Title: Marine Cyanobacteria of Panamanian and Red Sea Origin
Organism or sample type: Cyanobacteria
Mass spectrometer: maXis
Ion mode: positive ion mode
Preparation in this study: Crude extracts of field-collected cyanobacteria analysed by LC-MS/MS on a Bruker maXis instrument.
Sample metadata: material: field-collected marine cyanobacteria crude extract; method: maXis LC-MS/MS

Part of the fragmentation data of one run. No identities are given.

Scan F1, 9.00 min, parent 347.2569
#Peak m/z  Relative intensity
105.067  7
137.940  8
164.146  10
171.111  7
267.165  7
285.171  5
294.216  7
303.190  12
322.237  7
329.273  5
345.234  11
345.277  5
347.256  100

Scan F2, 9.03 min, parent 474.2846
#Peak m/z  Relative intensity
147.114  5
174.129  6
175.110  18
202.120  6
203.126  5
220.135  5
238.138  6
285.171  4
302.136  4
371.298  8
471.264  7
471.322  4
472.351  4
474.282  100

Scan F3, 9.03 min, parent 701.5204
#Peak m/z  Relative intensity
200.125  4
285.169  6
303.185  9
343.224  5
347.255  13
348.256  4
371.299  4
376.166  6
380.293  6
512.933  4
665.377  5
698.440  5
699.422  4
701.517  100

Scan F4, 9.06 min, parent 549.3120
#Peak m/z  Relative intensity
177.124  12
178.131  10
186.012  10
318.178  14
328.172  10
336.194  10
443.765  10
509.246  22
510.257  15
523.269  25
546.404  10
547.308  14
547.361  12
549.310  100

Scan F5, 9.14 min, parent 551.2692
#Peak m/z  Relative intensity
141.071  6
373.741  6
460.232  12
461.242  7
462.234  8
463.212  14
490.293  7
522.229  7
523.256  8
533.258  14
534.272  16
549.305  42
549.356  12
551.263  100

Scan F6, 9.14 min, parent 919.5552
#Peak m/z  Relative intensity
189.041  26
275.183  26
341.157  24
445.312  29
588.290  25
597.301  33
677.966  31
712.907  29
727.464  43
728.462  22
789.404  27
790.000  27
809.437  24
919.553  100

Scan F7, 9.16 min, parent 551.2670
#Peak m/z  Relative intensity
421.193  4
435.215  4
450.247  5
460.219  7
461.233  4
463.214  11
493.224  7
495.273  7
505.261  4
523.265  7
533.253  15
534.268  6
549.312  21
551.266  100

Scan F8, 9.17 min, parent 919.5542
#Peak m/z  Relative intensity
230.155  23
375.200  26
446.317  22
551.271  29
560.325  21
565.953  33
621.395  35
677.980  23
727.469  18
728.455  23
789.445  20
789.990  41
807.413  19
919.552  100

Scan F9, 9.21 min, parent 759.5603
#Peak m/z  Relative intensity
205.088  5
307.264  7
354.229  5
413.227  5
413.327  6
415.298  8
417.261  7
433.247  5
489.277  5
507.215  6
588.270  5
717.646  5
756.506  7
759.558  100

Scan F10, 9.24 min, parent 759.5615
#Peak m/z  Relative intensity
158.118  1
184.073  1
198.979  2
219.143  1
300.196  2
369.288  1
371.250  2
397.259  1
415.286  2
481.364  2
593.651  2
756.456  1
756.496  2
759.558  100

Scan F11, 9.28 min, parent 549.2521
#Peak m/z  Relative intensity
311.187  8
420.231  6
421.234  10
433.201  10
434.204  6
447.215  5
448.222  6
461.199  9
493.258  8
494.261  5
521.255  35
522.255  10
523.264  5
549.248  100

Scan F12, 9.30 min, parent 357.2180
#Peak m/z  Relative intensity
131.079  3
151.110  4
183.117  3
209.098  3
279.924  4
310.274  3
311.273  5
321.241  27
322.244  9
338.344  8
339.261  3
354.406  3
355.127  3
357.217  100

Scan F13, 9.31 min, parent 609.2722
#Peak m/z  Relative intensity
334.213  3
336.253  4
358.232  4
449.194  4
462.204  3
463.227  4
507.232  7
535.235  30
536.238  13
537.249  14
538.252  4
572.374  4
581.282  5
609.271  100

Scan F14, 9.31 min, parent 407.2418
#Peak m/z  Relative intensity
113.062  11
141.055  19
173.055  12
297.141  8
307.213  18
343.213  9
351.161  9
405.273  17
405.322  8
407.240  100

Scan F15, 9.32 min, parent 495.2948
#Peak m/z  Relative intensity
107.088  11
139.075  19
139.108  8
167.073  17
183.062  10
185.079  11
186.084  9
207.071  12
207.108  8
404.241  8
492.088  9
492.445  10
493.277  55
495.292  100

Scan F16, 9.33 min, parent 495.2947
#Peak m/z  Relative intensity
139.081  18
161.059  10
167.041  8
167.068  16
185.081  20
201.131  8
207.060  10
225.075  18
377.190  8
433.261  8
435.273  8
493.278  83
493.367  10
495.291  100

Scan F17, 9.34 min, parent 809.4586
#Peak m/z  Relative intensity
108.919  10
127.075  8
149.132  8
169.025  13
337.257  8
338.342  9
427.231  9
478.332  10
479.356  9
487.339  10
525.422  8
697.388  14
806.501  11
809.453  100

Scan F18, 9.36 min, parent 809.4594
#Peak m/z  Relative intensity
124.999  11
135.119  8
279.076  8
357.211  11
358.226  9
389.239  7
414.234  7
432.186  8
449.211  8
471.235  7
619.448  9
639.763  9
697.398  9
809.451  100

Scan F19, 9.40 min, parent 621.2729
#Peak m/z  Relative intensity
255.149  8
433.217  9
448.219  10
476.221  9
519.239  15
520.242  10
521.247  18
547.230  25
548.238  11
549.246  30
593.270  10
595.277  8
619.439  14
621.270  100

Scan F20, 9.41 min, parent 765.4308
#Peak m/z  Relative intensity
124.999  12
139.080  8
169.023  14
267.149  8
341.109  9
373.208  8
377.302  8
389.251  10
441.221  8
653.356  8
654.388  9
762.658  10
763.535  8
765.429  100

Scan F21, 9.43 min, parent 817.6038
#Peak m/z  Relative intensity
121.065  5
281.098  4
360.231  5
425.235  5
435.272  5
445.370  5
472.324  4
483.290  6
490.262  5
493.270  4
495.294  12
496.289  7
815.484  9
817.600  100

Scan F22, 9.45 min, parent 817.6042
#Peak m/z  Relative intensity
313.283  4
345.245  6
385.189  5
388.333  4
426.293  5
450.797  4
493.274  5
493.332  6
495.292  16
496.296  4
623.856  5
813.389  6
814.518  5
817.600  100

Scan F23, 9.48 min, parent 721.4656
#Peak m/z  Relative intensity
124.998  23
245.891  21
277.097  21
345.240  100
346.247  25
370.250  21
376.105  22
395.247  17
397.276  31
482.346  22
483.189  22
609.339  55
718.385  19
718.466  30

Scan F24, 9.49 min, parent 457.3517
#Peak m/z  Relative intensity
169.104  8
201.158  7
226.167  9
229.083  7
303.149  8
322.246  15
397.261  8
439.350  6
454.505  7
455.303  11
455.346  8
455.515  7
457.349  100

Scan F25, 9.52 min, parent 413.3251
#Peak m/z  Relative intensity
211.144  5
277.142  5
343.313  6
344.128  5
395.242  4
411.250  6
411.362  5
413.323  100

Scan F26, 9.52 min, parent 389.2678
#Peak m/z  Relative intensity
149.024  10
195.126  11
233.226  5
301.279  7
386.337  7
387.316  10
387.374  17
389.264  100

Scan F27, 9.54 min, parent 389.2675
#Peak m/z  Relative intensity
133.090  6
147.082  8
149.024  6
159.116  5
179.080  7
311.243  7
343.189  4
387.373  28
389.267  100

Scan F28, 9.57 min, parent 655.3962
#Peak m/z  Relative intensity
119.086  12
277.155  10
309.135  11
401.264  13
414.226  10
463.303  60
464.309  15
543.269  46
544.265  17
635.288  10
652.529  10
653.291  27
653.426  13
655.393  100

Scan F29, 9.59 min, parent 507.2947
#Peak m/z  Relative intensity
124.077  6
133.065  7
151.076  8
173.134  6
179.070  13
197.081  9
223.141  6
224.128  6
225.142  7
278.027  6
335.138  9
341.170  8
505.438  7
507.291  100

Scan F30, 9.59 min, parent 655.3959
#Peak m/z  Relative intensity
249.164  7
325.269  9
337.209  7
401.265  9
463.302  41
464.305  9
543.268  46
544.272  10
635.291  7
652.481  10
653.295  18
653.401  7
653.439  11
655.392  100

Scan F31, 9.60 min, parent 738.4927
#Peak m/z  Relative intensity
121.065  23
169.025  18
213.050  17
247.205  23
291.227  17
421.254  20
551.356  52
609.329  20
613.305  21
631.320  39
721.462  100
722.466  37
723.475  17
736.490  17

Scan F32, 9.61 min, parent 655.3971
#Peak m/z  Relative intensity
109.099  22
163.112  14
267.124  28
323.185  37
324.186  17
401.263  19
463.301  43
464.305  17
489.247  12
543.269  36
544.277  20
545.307  28
653.298  13
655.394  100

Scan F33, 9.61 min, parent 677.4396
#Peak m/z  Relative intensity
121.064  27
125.000  41
147.114  28
323.188  39
345.241  100
349.270  40
565.313  48
566.318  44
601.374  34
673.464  31
675.395  50
675.440  29
675.568  30
677.431  85

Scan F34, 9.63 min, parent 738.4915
#Peak m/z  Relative intensity
124.999  50
165.091  18
169.025  23
213.051  29
292.233  16
368.290  14
395.301  14
414.303  16
421.256  50
551.356  69
631.321  49
721.465  100
722.464  53
735.501  16

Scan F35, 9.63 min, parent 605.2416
#Peak m/z  Relative intensity
219.177  13
434.188  13
497.197  15
498.199  27
499.209  25
500.218  52
501.222  26
502.231  14
527.207  19
528.211  16
529.221  21
603.222  49
603.415  34
605.238  100

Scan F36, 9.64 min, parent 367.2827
#Peak m/z  Relative intensity
107.087  7
153.050  8
169.021  8
275.193  6
303.218  5
321.236  7
333.282  9
334.166  10
337.199  7
347.190  5
348.198  7
365.210  6
365.275  13
367.280  100

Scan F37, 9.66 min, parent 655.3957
#Peak m/z  Relative intensity
163.111  39
219.173  20
267.122  85
323.186  98
433.182  21
463.302  47
464.305  18
471.239  21
489.247  46
527.300  44
543.268  53
545.310  68
546.313  23
655.394  100

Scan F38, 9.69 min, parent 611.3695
#Peak m/z  Relative intensity
419.282  22
476.219  16
477.228  12
485.236  12
494.267  11
499.244  30
521.253  13
531.236  13
549.257  11
550.252  21
559.236  12
591.262  18
609.269  100
611.365  50

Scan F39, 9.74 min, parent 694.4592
#Peak m/z  Relative intensity
257.080  29
298.307  74
321.242  26
381.278  100
382.273  39
421.261  39
439.170  26
507.326  40
587.297  48
677.437  75
678.437  38
679.449  29
691.466  26
692.466  47

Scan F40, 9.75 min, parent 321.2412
#Peak m/z  Relative intensity
105.075  2
119.086  3
124.989  3
197.134  1
231.211  2
319.190  2
319.230  1
319.313  1
321.240  100

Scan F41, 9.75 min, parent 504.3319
#Peak m/z  Relative intensity
133.062  7
151.073  10
197.081  11
198.082  12
205.133  10
207.134  7
223.147  8
313.201  8
321.236  9
335.270  8
397.258  8
447.281  7
502.310  13
504.329  100

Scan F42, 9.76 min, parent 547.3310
#Peak m/z  Relative intensity
121.065  9
251.124  6
267.125  6
296.124  7
307.094  7
321.234  5
433.235  6
499.825  7
521.257  8
532.281  8
533.276  8
545.276  6
545.373  10
547.330  100

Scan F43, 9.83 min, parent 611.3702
#Peak m/z  Relative intensity
109.064  7
192.014  11
242.099  9
253.101  7
275.196  9
281.246  9
385.255  8
419.276  60
420.277  16
499.242  56
500.250  15
501.243  8
609.264  9
611.365  100

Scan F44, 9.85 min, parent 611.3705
#Peak m/z  Relative intensity
329.175  6
357.249  11
400.226  5
419.278  54
420.280  10
444.247  5
481.238  6
499.242  62
500.242  13
554.391  5
608.376  7
608.423  9
609.393  5
611.368  100

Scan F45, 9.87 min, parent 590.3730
#Peak m/z  Relative intensity
121.065  21
124.999  12
165.090  19
223.097  8
234.151  20
262.137  10
351.120  29
418.219  8
473.275  8
477.262  35
478.265  19
530.343  12
588.351  28
590.367  100

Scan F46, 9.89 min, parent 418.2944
#Peak m/z  Relative intensity
109.062  4
137.135  3
153.052  6
171.064  7
232.143  3
248.036  3
304.163  3
321.241  12
339.255  5
385.731  3
415.404  28
416.275  15
416.405  15
418.293  100

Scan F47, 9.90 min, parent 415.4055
#Peak m/z  Relative intensity
136.113  17
153.053  7
155.108  10
168.102  7
171.062  13
210.109  14
227.119  7
228.124  9
266.178  11
284.192  7
344.342  7
395.364  7
413.369  7
415.403  100

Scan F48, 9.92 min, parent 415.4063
#Peak m/z  Relative intensity
121.106  6
125.060  6
133.172  6
162.107  6
171.063  7
210.111  7
218.178  8
227.129  6
228.124  8
279.711  6
319.657  6
413.290  8
413.380  6
415.403  100

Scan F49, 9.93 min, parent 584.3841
#Peak m/z  Relative intensity
188.100  9
205.121  9
207.132  7
263.134  7
371.218  6
396.242  7
409.260  9
411.272  8
421.257  21
522.395  10
581.413  11
581.897  17
582.403  8
584.381  100

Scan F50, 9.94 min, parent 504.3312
#Peak m/z  Relative intensity
162.129  4
163.114  3
190.121  7
206.119  3
216.101  4
218.115  4
236.128  7
249.105  3
305.172  4
332.185  6
392.204  4
444.306  4
502.316  13
504.330  100

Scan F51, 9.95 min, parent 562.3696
#Peak m/z  Relative intensity
133.087  8
289.196  9
333.199  9
388.283  8
394.227  9
455.217  27
551.377  10
551.875  8
552.382  12
559.379  17
559.891  9
560.335  9
560.394  9
562.367  100

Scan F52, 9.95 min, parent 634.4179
#Peak m/z  Relative intensity
165.090  28
317.305  39
320.234  30
321.241  34
451.208  30
465.225  41
493.251  29
494.260  32
503.247  43
521.271  45
523.226  28
538.256  100
565.238  29
631.441  41

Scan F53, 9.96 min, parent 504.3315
#Peak m/z  Relative intensity
163.110  3
190.123  10
208.133  8
216.099  6
218.118  4
236.126  8
249.107  3
332.184  6
388.242  5
392.207  6
444.307  8
445.311  4
502.313  11
504.329  100

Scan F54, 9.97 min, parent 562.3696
#Peak m/z  Relative intensity
188.104  8
226.029  8
293.214  13
333.199  23
455.211  9
546.462  9
551.373  11
551.870  11
552.385  11
559.391  9
559.419  23
559.890  12
560.392  20
562.370  100

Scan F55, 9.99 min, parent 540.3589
#Peak m/z  Relative intensity
144.085  9
176.103  8
221.134  7
286.719  8
307.092  10
321.113  8
341.186  8
343.335  8
377.209  7
478.310  9
529.367  11
537.339  28
538.360  17
540.355  100

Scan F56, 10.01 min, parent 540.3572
#Peak m/z  Relative intensity
168.177  5
175.147  5
253.190  8
309.135  5
311.271  5
366.194  5
374.730  7
426.219  4
433.233  4
529.358  7
530.377  5
537.336  20
538.347  13
540.356  100

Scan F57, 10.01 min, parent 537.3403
#Peak m/z  Relative intensity
135.116  19
279.093  27
324.250  17
333.196  30
344.257  17
426.138  16
529.257  17
529.874  32
530.381  17
530.875  15
535.035  16
535.318  35
535.435  24
537.340  100

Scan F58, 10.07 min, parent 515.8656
#Peak m/z  Relative intensity
165.058  87
193.051  78
211.058  70
213.076  100
220.098  64
230.151  64
232.088  61
266.140  85
395.224  81
405.234  68
456.311  59
507.353  78
507.845  76
513.396  70

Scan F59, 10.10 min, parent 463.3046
#Peak m/z  Relative intensity
142.119  5
165.056  4
165.091  4
221.134  5
225.074  4
333.185  5
334.180  4
345.213  5
351.177  4
407.299  4
457.426  4
460.216  5
461.323  7
463.303  100

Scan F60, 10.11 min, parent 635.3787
#Peak m/z  Relative intensity
124.996  10
251.094  13
313.139  9
335.223  12
463.227  15
465.254  10
505.250  11
575.267  17
576.362  8
632.401  12
633.350  100
633.408  21
633.460  16
635.372  91

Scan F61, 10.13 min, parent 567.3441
#Peak m/z  Relative intensity
146.981  3
177.094  3
177.998  3
375.251  43
376.251  19
377.257  4
455.217  44
456.220  13
457.224  3
507.382  3
564.431  5
565.305  3
565.381  4
567.342  100

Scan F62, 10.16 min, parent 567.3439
#Peak m/z  Relative intensity
91.053  3
133.096  2
146.980  3
279.142  2
329.080  4
375.251  51
376.253  10
377.258  4
437.211  3
455.216  46
456.222  11
565.315  6
565.381  3
567.342  100

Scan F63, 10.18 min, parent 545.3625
#Peak m/z  Relative intensity
121.064  42
179.070  17
189.053  15
207.067  32
225.076  82
243.088  23
307.094  100
308.098  20
355.211  15
377.191  17
433.235  67
434.245  44
437.214  16
545.361  42

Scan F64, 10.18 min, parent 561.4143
#Peak m/z  Relative intensity
169.099  5
176.114  5
213.143  4
259.164  4
315.193  4
331.144  5
333.207  11
406.230  4
525.266  5
541.322  4
558.360  5
559.130  15
559.395  14
561.413  100

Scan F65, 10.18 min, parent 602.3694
#Peak m/z  Relative intensity
195.099  8
246.150  14
256.134  8
274.140  15
292.152  13
344.221  7
430.218  14
482.328  7
533.254  9
542.345  11
543.346  8
599.392  8
600.395  8
602.364  100

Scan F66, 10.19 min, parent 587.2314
#Peak m/z  Relative intensity
351.120  18
457.238  33
458.244  27
477.261  19
483.216  25
484.225  32
485.232  63
486.240  27
513.224  59
514.231  21
529.222  27
545.252  28
585.387  34
587.230  100

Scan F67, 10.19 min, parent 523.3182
#Peak m/z  Relative intensity
133.064  13
151.075  15
161.058  14
179.067  19
207.065  32
225.075  100
243.085  22
264.120  27
275.199  30
282.132  16
331.222  18
355.208  13
411.192  23
523.317  76

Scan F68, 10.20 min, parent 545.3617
#Peak m/z  Relative intensity
121.064  48
133.063  18
197.080  23
207.064  32
225.076  100
307.093  84
308.097  22
355.215  33
377.193  25
433.234  46
434.240  19
437.216  19
489.314  24
545.362  42

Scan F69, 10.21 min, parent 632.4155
#Peak m/z  Relative intensity
205.087  32
251.091  18
269.099  20
403.206  23
460.268  17
463.234  25
520.287  25
521.285  23
572.386  23
575.354  29
576.346  25
629.419  25
630.400  15
632.414  100

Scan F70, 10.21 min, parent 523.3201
#Peak m/z  Relative intensity
151.074  22
161.059  19
179.069  22
189.054  24
207.066  24
225.076  65
243.086  27
264.123  36
275.203  18
282.133  19
355.212  15
411.193  16
521.313  28
523.318  100

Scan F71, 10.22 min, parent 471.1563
#Peak m/z  Relative intensity
147.118  5
180.069  8
207.229  5
215.183  6
225.079  4
225.223  6
335.214  9
429.338  6
435.351  5
463.332  5
469.156  92
469.331  7
469.363  6
471.153  100

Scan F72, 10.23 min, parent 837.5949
#Peak m/z  Relative intensity
175.141  6
184.076  9
254.149  5
429.284  6
430.291  32
431.292  12
469.155  10
516.321  10
602.445  5
623.489  5
834.561  4
834.601  5
835.596  4
837.589  100

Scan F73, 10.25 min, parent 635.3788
#Peak m/z  Relative intensity
403.210  13
460.270  13
463.230  19
504.251  8
515.339  14
520.288  7
559.271  14
560.274  9
572.401  7
575.355  9
632.413  35
633.415  17
633.479  13
635.377  100

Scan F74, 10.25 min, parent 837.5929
#Peak m/z  Relative intensity
159.118  4
184.071  6
184.124  5
207.119  4
430.295  5
459.185  4
516.327  5
533.789  4
833.587  4
834.486  4
834.653  4
835.498  6
835.594  5
837.590  100

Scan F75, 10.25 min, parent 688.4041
#Peak m/z  Relative intensity
226.160  11
247.110  9
272.165  30
300.163  10
318.173  24
336.186  15
456.234  10
508.341  12
568.362  21
593.151  10
628.380  10
629.396  12
630.422  10
688.404  100

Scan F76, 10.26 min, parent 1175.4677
#Peak m/z  Relative intensity
517.325  12
533.271  11
535.272  16
567.341  10
587.231  100
588.233  40
589.241  60
590.250  19
593.275  27
593.346  9
594.275  13
602.364  14
632.434  9
735.419  11

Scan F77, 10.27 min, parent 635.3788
#Peak m/z  Relative intensity
191.177  10
233.077  13
403.203  17
404.207  16
460.259  10
463.229  26
515.330  14
575.357  18
632.412  38
632.477  10
633.226  13
633.372  15
633.416  29
635.376  100

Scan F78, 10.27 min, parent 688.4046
#Peak m/z  Relative intensity
254.154  22
282.149  16
300.159  11
318.166  12
336.177  18
347.171  15
568.362  20
607.428  16
628.391  13
629.418  13
685.445  12
686.437  13
686.467  13
688.400  100

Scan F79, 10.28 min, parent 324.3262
#Peak m/z  Relative intensity
126.095  4
139.116  3
142.122  3
156.138  5
198.183  3
237.221  3
247.240  3
248.247  3
265.255  11
283.263  3
303.289  4
324.326  100

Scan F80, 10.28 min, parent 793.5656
#Peak m/z  Relative intensity
184.074  5
222.189  5
250.178  9
330.251  7
346.306  5
368.187  7
463.297  9
504.317  6
516.344  7
550.345  5
693.521  5
790.476  10
791.529  6
793.566  100

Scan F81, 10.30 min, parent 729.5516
#Peak m/z  Relative intensity
164.129  4
178.115  3
204.146  3
208.115  3
369.123  3
409.226  3
712.568  4
726.384  4
726.470  3
726.514  3
726.582  3
727.387  3
727.550  3
729.549  100

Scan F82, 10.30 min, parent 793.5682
#Peak m/z  Relative intensity
221.179  5
250.183  7
354.390  5
535.253  5
536.269  5
560.329  5
579.318  5
735.520  5
789.490  5
790.462  7
790.624  4
791.487  12
791.900  5
793.566  100

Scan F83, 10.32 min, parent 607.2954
#Peak m/z  Relative intensity
434.245  1
447.217  3
460.225  4
461.233  4
462.237  2
505.223  2
506.231  1
519.238  1
533.256  25
534.259  11
535.271  16
536.273  6
537.277  1
607.294  100

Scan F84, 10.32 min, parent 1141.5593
#Peak m/z  Relative intensity
535.271  100
536.274  33
537.276  7
607.292  57
608.295  24
609.297  6

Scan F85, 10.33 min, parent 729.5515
#Peak m/z  Relative intensity
190.123  2
191.133  2
212.151  2
222.201  2
313.272  3
353.313  3
456.224  2
571.405  2
620.449  2
671.464  3
725.583  3
727.443  4
727.535  4
729.548  100

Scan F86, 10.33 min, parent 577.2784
#Peak m/z  Relative intensity
135.114  9
167.108  7
223.143  8
265.222  7
289.251  11
325.212  8
334.155  6
373.194  11
389.267  11
403.198  7
447.139  12
521.401  10
575.393  12
577.279  100

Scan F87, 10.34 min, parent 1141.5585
#Peak m/z  Relative intensity
535.272  100
536.275  34
537.276  7
538.282  1
607.293  70
608.296  22
609.299  5

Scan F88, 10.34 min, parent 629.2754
#Peak m/z  Relative intensity
133.067  8
348.137  7
460.271  8
463.299  9
520.281  8
539.239  100
540.242  42
541.246  9
626.354  9
626.403  8
627.372  8
627.428  9
627.442  9
629.272  67

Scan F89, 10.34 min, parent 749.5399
#Peak m/z  Relative intensity
125.132  6
215.940  5
461.222  3
521.333  3
575.286  6
583.443  5
654.471  5
685.479  5
687.419  4
729.515  4
746.423  5
746.548  4
747.570  4
749.539  100

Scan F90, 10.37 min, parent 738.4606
#Peak m/z  Relative intensity
97.062  4
303.191  4
309.132  4
337.218  4
357.185  4
550.248  6
658.430  4
680.478  5
706.369  5
708.449  6
711.530  5
735.394  5
736.595  8
738.457  100

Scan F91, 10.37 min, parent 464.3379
#Peak m/z  Relative intensity
148.110  11
149.097  13
151.103  9
190.123  13
191.105  27
196.108  8
208.130  19
225.078  10
232.131  19
243.093  9
250.142  34
283.251  10
306.208  11
464.336  100
